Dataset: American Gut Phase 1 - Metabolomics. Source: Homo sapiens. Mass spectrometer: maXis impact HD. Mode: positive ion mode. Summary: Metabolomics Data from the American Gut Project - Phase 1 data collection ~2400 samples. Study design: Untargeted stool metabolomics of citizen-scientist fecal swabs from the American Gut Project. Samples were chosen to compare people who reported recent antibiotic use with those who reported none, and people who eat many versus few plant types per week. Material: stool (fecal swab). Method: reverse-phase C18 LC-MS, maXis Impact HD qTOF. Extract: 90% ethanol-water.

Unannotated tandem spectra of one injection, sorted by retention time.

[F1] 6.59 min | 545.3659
ProductMz,int
87.0317,39
89.0600,61
93.0739,79
102.9195,36
119.0867,35
121.0609,46
127.0800,36
133.0822,51
147.1147,34
155.1055,34
175.1510,42
177.1187,50
179.1720,47
189.1287,33
199.1311,52
227.1200,43
227.1990,36
250.1614,34
281.1558,41
331.2769,52
392.3280,35
425.2310,36
435.2640,34
473.1216,34
543.3448,193
543.3882,215
543.8411,81
545.3641,999

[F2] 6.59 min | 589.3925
ProductMz,int
84.0803,27
89.0619,43
117.0875,30
121.1020,43
131.0751,31
133.0862,58
163.0934,28
181.1216,32
201.1121,27
242.2189,43
254.1494,30
283.1484,29
287.1451,39
300.2610,34
325.2834,41
335.2328,28
349.2833,28
375.2068,50
471.2415,27
473.2978,32
502.3143,34
519.3200,27
527.3564,36
569.4219,47
586.4061,64
587.3436,76
587.4109,76
589.3936,999

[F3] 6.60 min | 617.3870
ProductMz,int
299.2596,47
321.2401,999
322.2446,142
540.0036,30
617.3875,108

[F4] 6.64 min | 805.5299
ProductMz,int
89.0625,20
117.0716,10
133.0968,15
135.1197,10
190.0831,12
211.1484,10
227.1985,17
239.1772,12
247.1578,10
308.2673,17
310.2813,18
369.2794,21
452.2233,11
511.3029,10
638.3999,11
669.3879,10
722.5252,17
729.4047,12
730.4033,22
749.4009,12
751.3868,14
801.5748,28
802.4459,12
802.5787,32
803.3711,12
803.4896,39
803.5736,12
805.5291,999

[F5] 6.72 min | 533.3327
ProductMz,int
83.0843,27
85.1014,25
87.0429,73
89.0589,47
123.1142,17
131.0675,20
131.0840,20
133.0874,50
134.0912,20
166.0886,22
177.1131,82
188.1104,20
210.1205,21
212.2164,31
227.2026,35
232.1282,36
255.2318,625
256.2359,122
307.2787,22
325.2735,26
377.2210,20
417.2398,23
481.2444,22
522.3353,34
522.8483,61
530.8497,64
531.3852,226
533.3315,999

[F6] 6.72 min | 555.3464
ProductMz,int
89.0593,43
124.0931,29
133.0855,80
135.1016,21
155.0965,23
177.1142,48
209.1866,22
223.1307,21
227.1434,25
227.2011,576
228.2061,87
232.1284,31
255.2315,635
256.2319,80
283.2491,24
293.2055,32
315.2219,24
369.3253,25
377.2145,23
519.2973,23
544.3537,21
544.8524,25
546.3314,36
547.3206,26
552.8429,33
553.3568,60
553.8315,27
555.3439,999

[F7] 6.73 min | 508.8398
ProductMz,int
89.0601,80
133.0847,67
177.1127,75
188.1015,50
199.1269,33
211.2076,34
221.1420,23
227.2041,69
255.2322,999
256.2355,139
293.2028,21
500.3264,69
500.8308,36
506.3597,22
506.4107,21
507.2978,62
508.8392,40

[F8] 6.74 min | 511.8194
ProductMz,int
87.0430,30
89.0612,97
124.0829,25
133.0876,92
144.0781,23
166.0926,34
177.1132,68
188.1034,21
210.1155,28
211.2086,37
221.1411,61
227.1992,108
228.2020,32
255.2326,999
256.2356,186
257.2341,20
291.2373,22
315.2166,30
377.2164,23
500.3294,28
500.8300,35
507.3217,26
508.8503,28
509.3382,49
509.8354,35
511.8207,842

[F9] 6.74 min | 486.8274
ProductMz,int
89.0598,71
95.0858,23
133.0869,108
164.1045,26
166.0925,26
177.1108,70
188.1030,26
211.2063,55
221.1404,42
255.2326,999
256.2354,174
257.2371,24
478.3131,24
485.2722,39
485.3129,129
486.8236,20

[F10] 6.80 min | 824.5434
ProductMz,int
255.2334,22
256.2359,22
595.3301,26
820.5905,28
821.5896,15
824.5435,999

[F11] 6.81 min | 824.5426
ProductMz,int
255.2330,29
256.2365,23
595.3311,21
820.5865,21
824.5436,999

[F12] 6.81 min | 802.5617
ProductMz,int
89.0597,63
133.0855,64
177.1122,45
255.2325,999
256.2364,155
387.3128,20
802.5634,80

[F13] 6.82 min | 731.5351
ProductMz,int
89.0595,49
133.0862,56
177.1118,22
255.2323,999
256.2358,171
507.2771,24
713.5054,86
714.5087,24
731.5351,209

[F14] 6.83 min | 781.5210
ProductMz,int
779.5139,999
781.5206,102

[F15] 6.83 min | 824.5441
ProductMz,int
255.2327,28
256.2359,28
595.3279,39
820.5891,16
824.5424,999

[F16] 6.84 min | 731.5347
ProductMz,int
89.0595,46
133.0861,61
177.1126,27
255.2326,999
256.2361,173
507.2795,22
713.5068,115
714.5096,42
731.5348,351

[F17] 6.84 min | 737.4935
ProductMz,int
735.4868,999
737.4933,102

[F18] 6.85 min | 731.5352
ProductMz,int
89.0596,52
133.0854,58
177.1122,25
255.2323,999
256.2359,171
257.2372,20
507.2769,22
713.5045,74
714.5104,24
731.5345,193

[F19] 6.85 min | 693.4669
ProductMz,int
691.4608,999
693.4664,101

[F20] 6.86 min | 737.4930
ProductMz,int
735.4866,999
737.4945,110

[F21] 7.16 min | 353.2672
ProductMz,int
77.0060,140
80.9482,51
93.0374,100
95.0166,58
122.0719,62
126.0566,82
131.0932,67
132.1047,55
147.0843,51
149.1301,51
156.1402,82
208.1075,53
220.8904,36
235.1711,62
272.1552,75
275.2439,91
295.1403,42
295.2735,69
302.2632,49
310.3096,127
313.2929,211
331.3018,218
332.3064,89
350.3029,47
351.1359,80
353.2656,999

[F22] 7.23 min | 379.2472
ProductMz,int
150.1067,73
181.1603,63
182.1258,45
227.2025,148
333.0158,73
353.2150,50
360.3333,53
361.2421,65
377.2641,63
377.3105,40
379.2444,999

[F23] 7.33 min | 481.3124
ProductMz,int
89.0584,212
124.0806,29
133.0859,204
177.1127,81
221.1370,28
239.2385,42
283.2630,999
284.2687,198
481.3077,764

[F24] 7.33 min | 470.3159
ProductMz,int
89.0583,115
94.0712,26
95.0468,23
95.0861,24
133.0891,61
177.1124,43
188.1024,44
197.1175,26
210.1162,55
221.2337,30
231.8206,27
236.1486,26
238.2150,27
239.2423,150
240.2449,40
283.2626,999
284.2696,292
333.1972,48
373.2712,44
400.2440,36
421.2428,23
422.3697,33
434.2375,25
441.2666,23
467.3881,27
468.4171,57
470.3167,315

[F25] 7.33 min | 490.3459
ProductMz,int
89.0598,92
133.0872,63
166.0913,36
177.1100,43
188.1049,33
210.1160,36
239.2354,30
283.2630,999
284.2691,241
285.2707,22
329.2264,27
373.2150,20
377.2237,24
473.3688,21
488.2990,113
488.7985,59

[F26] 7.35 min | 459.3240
ProductMz,int
87.0425,30
89.0598,252
124.0821,28
131.0671,22
133.0859,300
134.0915,28
155.0982,25
177.1134,109
178.1139,26
239.2386,50
265.1627,36
283.2641,999
284.2679,191

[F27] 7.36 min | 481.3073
ProductMz,int
87.0479,22
89.0601,98
131.0660,13
133.0841,62
175.0951,17
177.1136,57
199.1717,16
221.1411,23
239.2354,26
283.2631,565
284.2661,112
285.2726,11
470.3111,23
479.3350,20
481.3073,999

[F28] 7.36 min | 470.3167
ProductMz,int
85.1024,42
89.0590,64
95.0865,29
99.1153,25
123.1152,23
133.0855,78
144.0792,24
166.0920,37
210.1143,23
239.2361,121
240.2383,27
283.1981,25
283.2635,999
284.2650,257
285.2660,32
307.2124,31
467.2772,21
468.4268,33
470.3187,117

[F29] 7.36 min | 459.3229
ProductMz,int
80.0561,39
87.0443,27
89.0587,204
95.0835,30
109.1009,30
124.0783,23
133.0854,227
153.1017,21
155.0982,27
164.1124,21
177.1128,181
199.1293,38
219.1273,22
239.2338,74
283.2642,999
284.2659,281
309.1988,32
456.7939,22
457.2885,22

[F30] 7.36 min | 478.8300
ProductMz,int
87.0313,26
89.0546,39
95.0865,40
109.1002,28
133.0849,219
137.1344,25
165.0919,29
169.0851,31
171.1428,36
177.1098,25
178.1276,32
188.0895,27
199.1711,47
215.1678,30
221.2271,27
257.1890,26
273.1716,27
283.2643,999
284.2647,304
285.2701,28
307.2237,71
334.1944,29
351.2083,27
416.4109,36
459.3829,27
468.1075,28
470.3287,60
475.3825,32
